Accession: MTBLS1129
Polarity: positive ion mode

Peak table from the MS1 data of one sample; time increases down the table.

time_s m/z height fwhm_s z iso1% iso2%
379 790.944 4.3e3 3 2 75 -
379 283.261 4.3e3 2 - - -
379 357.857 4.1e3 3 3 65 -
379 812.936 3.8e3 3 2 76 -
380 564.314 2.6e4 5 - - -
380 502.344 1.0e4 7 - - -
380 336.220 8.8e3 4 1 20 -
380 148.532 8.2e3 5 - - -
380 566.299 8.0e3 5 - - -
380 298.142 7.6e3 4 - - -
380 136.930 6.2e3 6 - - -
380 783.961 5.8e3 4 - - -
380 535.790 5.1e3 4 1 51 -
380 362.519 5.0e3 4 3 66 -
380 567.266 3.7e3 4 - - -
380 540.299 5.2e3 2 - - -
380 278.167 4.5e3 3 - - -
380 277.154 2.5e4 4 - - -
380 557.797 1.7e4 5 1 18 -
380 565.782 1.6e4 5 - - -
380 797.476 1.5e4 5 2 81 -
380 553.797 8.6e3 5 2 55 -
380 784.967 5.0e3 4 2 58 -
380 632.252 3.5e3 6 - - -
381 301.634 2.0e4 7 2 39 -
381 788.990 8.9e3 3 2 88 -
381 602.273 8.4e3 6 - - -
381 768.002 8.1e3 3 2 91 -
381 520.835 6.9e3 2 - - -
381 317.610 5.1e3 6 - - -
381 664.240 4.7e3 6 - - -
381 539.815 3.6e3 3 - - -
381 240.099 1.4e4 6 - - -
381 559.384 1.2e4 4 - - -
381 318.117 1.0e4 7 - - -
381 778.987 9.7e3 2 2 86 -
381 595.275 9.2e3 6 1 46 -
381 365.200 8.3e3 2 3 45 -
381 299.165 5.3e3 4 - - -
381 570.267 4.8e3 4 - - -
381 302.633 4.5e3 3 - - -
381 810.987 4.2e3 2 - - -
381 304.610 4.1e3 3 - - -
381 296.620 3.7e3 7 - - -
381 272.666 1.3e4 4 2 41 -
381 318.613 1.1e4 6 2 29 -
381 435.307 7.1e3 3 2 50 -
381 553.323 6.7e3 3 - - -
381 402.354 5.7e3 3 - - -
381 604.436 5.4e3 5 - - -
381 619.263 5.2e3 3 - - -
381 332.332 2.7e4 4 1 25 -
381 603.295 2.1e4 3 1 25 -
381 606.307 1.8e4 3 - - -
381 618.246 5.9e3 3 - - -
381 273.667 3.5e3 2 - - -
382 306.129 7.8e3 7 2 34 -
382 532.620 5.8e3 2 - - -
382 629.314 4.9e3 2 - - -
382 327.118 3.6e3 5 - - -
382 399.250 2.6e4 3 - - -
382 555.291 1.0e4 7 1 27 -
382 560.414 9.9e3 3 1 30 -
382 365.134 7.2e3 4 - - -
382 488.583 7.2e3 2 - - -
382 553.309 6.2e3 3 - - -
382 521.785 5.2e3 3 - - -
382 516.387 1.8e4 3 - - -
382 555.296 1.0e4 4 1 27 -
382 437.203 4.5e3 3 - - -
383 472.361 3.0e4 4 - - -
383 611.250 8.7e3 6 - - -
383 465.259 6.5e3 4 1 24 -
383 97.991 2.8e4 7 - - -
383 428.333 2.8e4 4 1 24 -
383 383.279 2.8e4 3 - - -
383 271.154 1.0e4 3 1 21 -
383 356.278 6.7e3 5 - - -
383 156.041 6.4e3 8 - - -
383 315.179 5.5e3 4 - - -
383 158.961 4.8e3 7 - - -
383 227.127 4.0e3 2 - - -
383 237.002 3.9e3 2 - - -
383 473.265 2.4e4 5 1 22 -
383 337.274 2.1e4 5 1 24 -
383 531.267 1.4e4 4 1 26 -
383 384.308 1.3e4 4 1 22 -
383 61.008 6.8e3 7 - - -
383 463.264 4.5e3 3 - - -
383 491.278 3.9e3 4 - - -
383 405.467 3.7e3 3 - - -
384 317.208 1.9e4 3 - - -
384 547.234 1.5e4 5 1 27 -
384 130.965 8.4e3 8 - - -
384 82.014 4.9e3 8 - - -
384 151.034 4.2e3 6 - - -
384 167.548 3.7e3 34 - - -
384 160.986 3.6e3 6 - - -
384 158.026 2.6e4 8 - - -
384 214.918 2.5e4 6 1 7 -
